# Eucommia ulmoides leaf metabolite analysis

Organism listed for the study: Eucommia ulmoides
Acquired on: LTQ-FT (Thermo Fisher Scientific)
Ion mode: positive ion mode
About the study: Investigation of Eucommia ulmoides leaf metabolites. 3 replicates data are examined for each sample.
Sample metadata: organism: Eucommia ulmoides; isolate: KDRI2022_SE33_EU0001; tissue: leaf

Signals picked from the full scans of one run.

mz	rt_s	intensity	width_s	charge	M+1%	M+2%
308.002	1856	4.1e4	16	1	17	-
1323.458	1856	3.7e4	9	-	-	-
802.255	1856	2.5e4	15	-	-	-
380.022	1856	1.6e4	91	-	-	-
301.089	1856	1.4e4	23	-	-	-
235.181	1858	7.5e4	11	-	-	-
533.200	1858	2.3e4	16	-	-	-
1045.498	1863	7.9e4	9	1	54	-
1050.453	1863	4.5e4	12	1	59	-
533.202	1863	4.0e4	10	-	-	-
568.239	1863	2.8e4	12	-	-	-
1028.403	1863	1.6e4	9	1	73	-
524.288	1865	6.6e4	10	1	23	-
507.263	1865	5.9e4	10	1	22	-
705.231	1865	4.5e4	12	1	34	-
573.195	1865	4.3e4	12	-	-	-
309.998	1865	3.7e4	12	-	-	-
533.712	1865	3.0e4	9	-	-	-
489.270	1865	2.6e4	10	-	-	-
705.129	1868	5.2e4	10	-	-	-
683.115	1868	3.8e4	12	-	-	-
647.232	1868	2.9e4	10	-	-	-
683.135	1868	2.8e4	10	1	44	-
642.276	1868	2.4e4	10	-	-	-
654.240	1868	1.9e4	10	-	-	-
445.186	1870	1.7e4	10	-	-	-
659.195	1870	1.7e4	11	-	-	-
1213.347	1875	2.8e4	10	1	52	-
391.194	1877	3.3e4	8	-	-	-
751.210	1877	2.1e4	12	-	-	-
1030.249	1877	1.9e4	30	-	-	-
741.183	1877	1.9e4	15	1	54	-
479.153	1877	1.7e4	10	-	-	-
474.197	1877	1.4e4	12	-	-	-
236.184	1878	1.5e4	27	-	-	-
567.135	1880	5.7e4	13	1	17	-
589.117	1880	1.8e4	13	-	-	-
603.133	1883	5.4e4	13	1	20	-
581.128	1883	3.0e4	13	1	24	-
290.575	1883	1.5e4	13	-	-	-
235.181	1885	7.4e4	9	1	21	-
546.195	1885	3.1e4	11	1	24	-
524.194	1885	2.1e4	13	1	22	-
769.220	1888	7.6e4	9	1	38	-
786.247	1888	6.3e4	13	1	36	-
791.202	1888	5.9e4	11	1	30	-
683.146	1888	2.9e4	11	-	-	-
1029.247	1888	2.6e4	32	-	-	-
271.188	1888	2.6e4	31	-	-	-
817.291	1888	2.1e4	11	1	31	-
786.205	1888	1.9e4	11	1	32	-
786.232	1888	1.8e4	9	-	-	-
791.160	1888	1.5e4	11	1	37	-
379.099	1888	1.5e4	7	-	-	-
589.156	1888	1.5e4	11	-	-	-
553.322	1888	1.4e4	7	-	-	-
791.187	1888	1.4e4	11	-	-	-
503.249	1888	1.3e4	21	-	-	-
387.165	1890	6.9e4	10	1	22	-
404.192	1890	5.8e4	10	1	23	-
913.311	1890	3.5e4	10	1	50	-
369.155	1890	2.8e4	10	-	-	-
387.155	1890	1.6e4	12	-	-	-
379.100	1892	2.9e4	9	-	-	-
235.181	1893	7.4e4	8	1	4	-
529.262	1897	6.0e4	11	1	20	-
524.307	1897	5.3e4	11	1	22	-
507.280	1897	4.8e4	11	1	20	-
308.001	1897	4.5e4	30	1	15	-
252.632	1897	3.7e4	7	2	27	-
252.627	1897	2.9e4	7	-	-	-
390.134	1897	2.6e4	15	-	-	-
527.228	1899	5.1e4	11	1	18	-
1031.505	1899	2.2e4	7	-	-	-
263.623	1899	2.0e4	9	-	-	-
252.635	1899	1.6e4	11	-	-	-
263.618	1899	1.3e4	11	-	-	-
252.633	1901	3.9e4	15	2	26	-
505.273	1901	3.8e4	11	1	38	57
292.623	1901	2.2e4	9	-	-	-
589.217	1901	1.8e4	11	-	-	-
527.257	1901	1.5e4	11	1	28	86
271.188	1903	2.4e4	18	-	-	-
373.222	1903	1.8e4	13	-	-	-
552.211	1903	1.5e4	7	-	-	-
578.235	1904	4.5e4	11	1	26	-
280.604	1904	3.6e4	13	-	-	-
520.276	1904	2.4e4	9	-	-	-
583.167	1904	2.2e4	13	1	26	-
280.607	1904	2.0e4	11	-	-	-
320.594	1904	1.4e4	13	-	-	-
741.183	1904	1.4e4	13	-	-	-
1143.393	1904	1.4e4	7	-	-	-
311.995	1904	1.3e4	41	-	-	-
525.231	1906	4.8e4	9	1	33	-
1025.305	1906	3.9e4	9	-	-	-
532.129	1906	3.8e4	11	-	-	-
1047.287	1906	3.6e4	9	1	41	-
280.598	1906	3.2e4	11	-	-	-
303.050	1906	3.0e4	7	-	-	-
1121.411	1906	2.8e4	9	1	71	-
487.093	1906	2.4e4	14	-	-	-
449.108	1906	1.5e4	9	-	-	-
399.155	1906	1.5e4	6	-	-	-
484.077	1910	4.0e4	11	2	31	-
303.050	1910	3.2e4	8	-	-	-
929.200	1910	2.9e4	10	-	-	-
991.344	1910	1.7e4	11	1	62	-
232.548	1910	1.7e4	11	-	-	-
951.121	1910	1.6e4	11	1	50	-
1073.378	1910	1.5e4	10	1	51	-
487.079	1912	3.3e4	11	1	14	-
379.039	1912	2.5e4	54	-	-	-
522.291	1912	2.4e4	14	-	-	-
951.160	1912	1.5e4	10	1	57	-
504.157	1912	1.3e4	13	-	-	-
377.042	1914	3.6e4	35	-	-	-
293.055	1914	2.7e4	12	-	-	-
875.190	1920	4.0e4	9	1	37	12
827.336	1920	3.1e4	16	1	53	12
379.039	1923	2.1e4	7	1	15	-
307.994	1923	1.4e4	79	-	-	-
753.183	1925	4.0e4	18	1	41	-
811.420	1927	4.4e4	109	-	-	-
799.342	1927	2.5e4	9	1	48	-
833.179	1927	2.4e4	10	1	38	-
810.373	1927	2.3e4	110	1	49	-
786.247	1927	1.5e4	10	-	-	-
765.215	1928	3.2e4	12	1	36	-
411.223	1928	2.5e4	5	-	-	-
266.115	1928	2.1e4	12	-	-	-
311.995	1928	1.8e4	14	-	-	-
598.250	1928	1.7e4	12	-	-	-
609.294	1928	1.7e4	36	-	-	-
603.205	1928	1.5e4	7	-	-	-
791.202	1928	1.4e4	12	-	-	-
811.920	1930	1.3e4	25	-	-	-
843.421	1932	2.6e4	11	1	43	-
495.175	1932	1.3e4	12	-	-	-
411.223	1934	2.9e4	11	-	-	-
433.205	1934	2.7e4	14	-	-	-
428.249	1934	2.6e4	9	-	-	-
554.318	1934	2.2e4	12	1	43	-
430.196	1934	2.2e4	9	-	-	-
266.115	1934	2.0e4	16	-	-	-
839.336	1934	2.0e4	11	1	55	-
838.466	1934	1.8e4	11	-	-	-
623.292	1937	6.6e4	12	1	39	-
640.318	1937	5.8e4	12	1	45	-
645.274	1937	5.0e4	14	1	28	-
559.273	1937	2.7e4	20	-	-	-
817.291	1937	2.0e4	12	-	-	-
661.239	1937	1.8e4	12	-	-	-
995.305	1939	4.1e4	9	-	-	-
589.154	1939	2.9e4	13	-	-	-
812.336	1939	2.1e4	12	-	-	-
563.156	1939	1.5e4	9	-	-	-
567.171	1941	6.5e4	11	1	29	-
810.401	1941	2.9e4	111	1	44	-
573.195	1946	4.0e4	15	-	-	-
568.239	1946	3.5e4	15	1	39	-
371.149	1946	1.7e4	11	-	-	-
610.275	1946	1.3e4	51	-	-	-
617.123	1948	3.9e4	12	1	23	-
614.140	1948	3.5e4	8	-	-	-
617.138	1948	3.3e4	12	1	15	-
596.160	1948	3.1e4	8	-	-	-
271.188	1948	2.6e4	62	-	-	-
810.902	1948	2.5e4	108	-	-	-
337.573	1948	2.4e4	10	-	-	-
1189.326	1948	2.4e4	8	-	-	-
1211.308	1948	2.1e4	8	-	-	-
297.577	1948	1.8e4	8	-	-	-
739.259	1948	1.6e4	16	-	-	-
297.583	1948	1.6e4	12	2	44	-
308.574	1948	1.5e4	12	-	-	-
449.108	1948	1.5e4	10	-	-	-
287.055	1948	1.4e4	8	-	-	-
734.303	1948	1.3e4	17	-	-	-
841.351	1950	2.2e4	11	-	-	-
540.208	1952	3.6e4	10	-	-	-
689.133	1954	7.5e4	12	1	37	-
667.121	1954	5.8e4	12	1	37	-
668.143	1954	2.4e4	12	-	-	-
535.109	1954	1.8e4	9	-	-	-
437.145	1954	1.7e4	11	-	-	-
689.101	1954	1.6e4	9	-	-	-
587.189	1957	4.2e4	16	2	49	-
1157.407	1957	4.1e4	16	1	59	23
1153.455	1957	3.4e4	16	1	50	-
769.133	1957	2.6e4	12	1	28	-
791.129	1957	2.5e4	12	-	-	-
769.107	1957	2.4e4	12	1	25	-
681.167	1961	1.8e4	10	-	-	-
1152.451	1963	4.9e4	16	-	-	-
522.291	1963	3.1e4	12	-	-	-
371.207	1963	3.0e4	9	-	-	-
559.154	1963	2.7e4	18	1	20	-
397.124	1963	2.6e4	19	-	-	-
741.183	1963	2.0e4	19	1	47	-
785.264	1963	1.9e4	7	-	-	-
503.249	1963	1.7e4	5	-	-	-
252.632	1963	1.3e4	9	-	-	-
538.229	1965	7.9e4	11	1	22	-
543.184	1965	5.3e4	11	1	20	-
936.315	1965	2.1e4	13	1	52	-
519.162	1965	1.6e4	15	-	-	-
1081.305	1966	3.7e4	9	1	54	-
538.209	1966	1.4e4	9	-	-	-
1093.283	1967	3.8e4	7	1	52	22
379.039	1967	2.6e4	9	-	-	-
555.127	1967	1.7e4	7	-	-	-
286.542	1967	1.6e4	7	-	-	-
341.139	1967	1.5e4	9	-	-	-
573.063	1969	7.5e4	21	1	27	-
570.077	1969	6.8e4	7	2	82	-
380.033	1969	6.8e4	26	-	-	-
308.001	1969	6.3e4	28	-	-	-
1123.100	1969	5.2e4	17	1	52	24
1120.176	1969	3.2e4	14	2	122	-
845.127	1969	3.1e4	17	-	-	-
830.175	1969	1.8e4	7	-	-	-
375.238	1969	1.3e4	9	-	-	-
303.050	1970	7.8e4	14	1	12	-
275.550	1970	7.1e4	11	-	-	-
1101.175	1970	5.9e4	11	1	36	23
1101.120	1970	5.7e4	15	1	55	20
275.543	1970	3.2e4	17	2	47	-
1118.229	1970	3.1e4	14	1	41	19
275.557	1970	2.9e4	15	-	-	-
303.044	1970	1.6e4	15	-	-	-
286.543	1970	1.6e4	18	-	-	-
574.081	1970	1.5e4	20	-	-	-
1124.154	1972	1.8e4	18	-	-	-
309.998	1973	4.4e4	18	1	23	43
276.044	1973	1.9e4	13	-	-	-
1395.222	1973	1.5e4	11	2	127	-
236.185	1973	1.3e4	6	-	-	-
276.048	1974	4.8e4	15	-	-	-
554.111	1974	3.4e4	14	-	-	-
1126.192	1974	2.2e4	15	-	-	-
276.054	1976	4.8e4	17	-	-	-
1123.152	1976	4.3e4	17	-	-	-
377.042	1976	3.4e4	28	-	-	-
275.544	1976	3.1e4	17	-	-	-
561.593	1976	1.3e4	15	-	-	-
845.629	1977	2.4e4	15	-	-	-
286.537	1979	1.7e4	13	-	-	-
570.078	1980	7.7e4	11	1	21	-
573.077	1980	4.2e4	21	-	-	-
315.542	1980	2.8e4	18	-	-	-
1159.380	1980	2.3e4	21	1	58	35
1139.148	1981	3.1e4	18	1	71	-
573.097	1981	2.4e4	21	-	-	-
575.092	1981	2.0e4	18	-	-	-
829.242	1981	1.5e4	10	-	-	-
380.033	1983	4.8e4	14	-	-	-
286.537	1983	1.5e4	16	-	-	-
311.995	1984	1.7e4	17	-	-	-
433.204	1986	4.1e4	8	-	-	-
667.151	1986	2.6e4	13	1	38	-
485.145	1986	1.7e4	13	-	-	-
435.092	1989	2.4e4	14	-	-	-
411.222	1989	1.7e4	7	-	-	-
428.237	1991	3.4e4	13	-	-	-
843.422	1991	3.3e4	8	-	-	-
433.192	1991	3.0e4	11	-	-	-
603.206	1991	2.6e4	11	-	-	-
838.466	1991	2.6e4	8	-	-	-
608.198	1991	2.0e4	13	-	-	-
483.280	1991	1.3e4	13	-	-	-
419.171	1991	1.3e4	20	-	-	-
598.250	1992	2.5e4	13	-	-	-
428.245	1992	1.4e4	15	-	-	-
533.200	1997	3.8e4	10	-	-	-
497.200	1997	3.4e4	12	-	-	-
308.002	1997	3.4e4	12	-	-	-
492.244	1997	3.0e4	13	1	29	-
475.217	1997	3.0e4	7	-	-	-
308.001	2001	4.7e4	48	-	-	-
379.039	2001	2.9e4	22	-	-	-
811.921	2001	1.7e4	15	-	-	-
505.265	2001	1.3e4	7	-	-	-
497.177	2003	3.4e4	12	-	-	-
1152.451	2003	3.2e4	18	1	77	28
1157.407	2003	3.1e4	16	-	-	-
587.189	2003	2.9e4	16	2	45	-
308.002	2004	3.8e4	10	-	-	-
271.188	2008	2.4e4	30	-	-	-
538.229	2008	2.3e4	11	-	-	-
503.192	2008	2.0e4	11	-	-	-
543.184	2008	1.9e4	9	-	-	-
1158.410	2008	1.7e4	18	-	-	-
380.032	2009	5.0e4	25	-	-	-
476.212	2009	3.1e4	10	1	30	-
573.173	2009	1.7e4	11	1	34	-
729.241	2011	3.5e4	10	1	40	-
764.275	2011	2.1e4	12	1	36	-
729.263	2011	2.1e4	12	1	35	-
769.229	2011	1.7e4	10	1	40	-
764.299	2011	1.5e4	15	-	-	-
481.169	2013	4.1e4	12	1	27	-
769.254	2013	1.6e4	13	-	-	-
476.213	2016	3.8e4	10	1	25	-
307.081	2016	3.7e4	13	-	-	-
556.203	2016	1.6e4	11	-	-	-
561.158	2018	2.4e4	11	-	-	-
428.249	2019	1.6e4	10	-	-	-
309.998	2023	4.6e4	118	-	-	-
376.029	2023	4.3e4	554	-	-	-
810.902	2023	3.0e4	37	2	50	-
351.071	2023	1.8e4	10	-	-	-
311.995	2023	1.8e4	24	-	-	-
610.275	2023	1.3e4	56	-	-	-
393.189	2026	6.0e4	10	1	17	-
371.207	2026	4.9e4	10	1	21	-
388.233	2026	3.2e4	7	-	-	-
529.262	2026	2.6e4	12	1	32	-
524.307	2026	1.9e4	10	-	-	-
379.039	2028	2.6e4	32	-	-	-
607.216	2028	2.6e4	12	1	30	-
602.260	2028	1.9e4	11	-	-	-
629.260	2028	1.6e4	7	-	-	-
328.089	2028	1.3e4	8	-	-	-
373.219	2031	5.0e4	12	-	-	-
585.234	2031	2.1e4	10	-	-	-
395.194	2033	4.4e4	12	1	13	-
767.421	2033	4.3e4	6	-	-	-
373.227	2033	3.7e4	8	-	-	-
805.421	2033	3.4e4	7	1	37	-
411.223	2033	3.1e4	7	-	-	-
1061.393	2033	2.6e4	31	-	-	-
433.192	2033	2.2e4	10	-	-	-
428.237	2033	2.1e4	10	-	-	-
885.317	2033	2.0e4	9	-	-	-
880.361	2033	1.9e4	7	1	57	-
745.439	2033	1.7e4	6	-	-	-
838.466	2033	1.6e4	8	-	-	-
764.274	2033	1.5e4	14	1	47	-
905.231	2034	4.9e4	10	1	50	-
390.249	2034	3.6e4	9	-	-	-
729.240	2034	3.0e4	12	1	42	-
729.263	2034	2.5e4	14	-	-	-
395.200	2034	2.2e4	13	-	-	-
328.089	2034	2.0e4	19	-	-	-
769.255	2034	1.6e4	12	1	35	-
513.118	2034	1.4e4	22	2	78	-
433.200	2034	1.4e4	12	-	-	-
658.200	2034	1.3e4	7	-	-	-
769.269	2036	7.1e4	16	1	43	-
936.316	2036	2.0e4	10	-	-	-
764.299	2036	1.5e4	12	1	40	-
380.032	2038	5.0e4	34	-	-	-
517.134	2038	3.0e4	14	1	31	-
857.347	2038	1.8e4	12	-	-	-
275.552	2040	1.4e4	13	-	-	-
573.064	2042	1.8e4	11	1	31	-
1123.183	2042	1.6e4	9	-	-	-
449.094	2043	7.7e4	8	1	19	-
1003.216	2043	2.6e4	9	-	-	-
471.075	2043	2.1e4	8	1	29	-
1025.198	2043	1.9e4	11	1	62	-
275.546	2043	1.6e4	9	2	41	-
454.122	2045	4.8e4	19	-	-	-
759.288	2045	4.8e4	13	1	43	-
449.103	2045	4.6e4	10	1	25	-
923.203	2045	2.5e4	13	1	59	-
287.055	2045	1.9e4	7	-	-	-
901.220	2045	1.8e4	7	-	-	-
924.263	2045	1.7e4	15	-	-	-
471.085	2045	1.4e4	10	-	-	-
435.127	2046	2.8e4	8	-	-	-
922.236	2046	2.1e4	13	-	-	-
922.201	2048	1.9e4	15	-	-	-
307.576	2048	1.6e4	10	-	-	-
794.325	2050	3.2e4	13	1	32	-
799.280	2050	2.4e4	13	-	-	-
1036.472	2050	1.7e4	24	1	60	-
311.995	2050	1.4e4	14	-	-	-
494.145	2052	4.5e4	17	1	31	-
927.212	2052	4.3e4	15	1	49	21
887.242	2052	3.5e4	7	-	-	-
377.042	2052	3.5e4	7	-	-	-
435.116	2052	3.2e4	9	-	-	-
453.104	2052	3.2e4	29	1	30	-
470.145	2052	2.3e4	17	1	38	-
904.268	2052	2.3e4	9	1	55	-
909.223	2052	1.8e4	12	-	-	-
492.605	2052	1.7e4	15	-	-	-
1062.396	2052	1.6e4	17	1	34	-
271.188	2053	2.9e4	53	1	17	-
453.113	2053	2.1e4	16	1	31	-
1041.247	2055	1.9e4	12	1	57	-
309.999	2057	2.9e4	10	-	-	-
476.213	2059	2.6e4	14	-	-	-
481.168	2059	2.4e4	12	-	-	-
907.361	2059	1.5e4	12	-	-	-
439.194	2060	1.5e4	7	-	-	-
573.195	2060	1.5e4	8	-	-	-
1011.349	2060	1.4e4	15	-	-	-
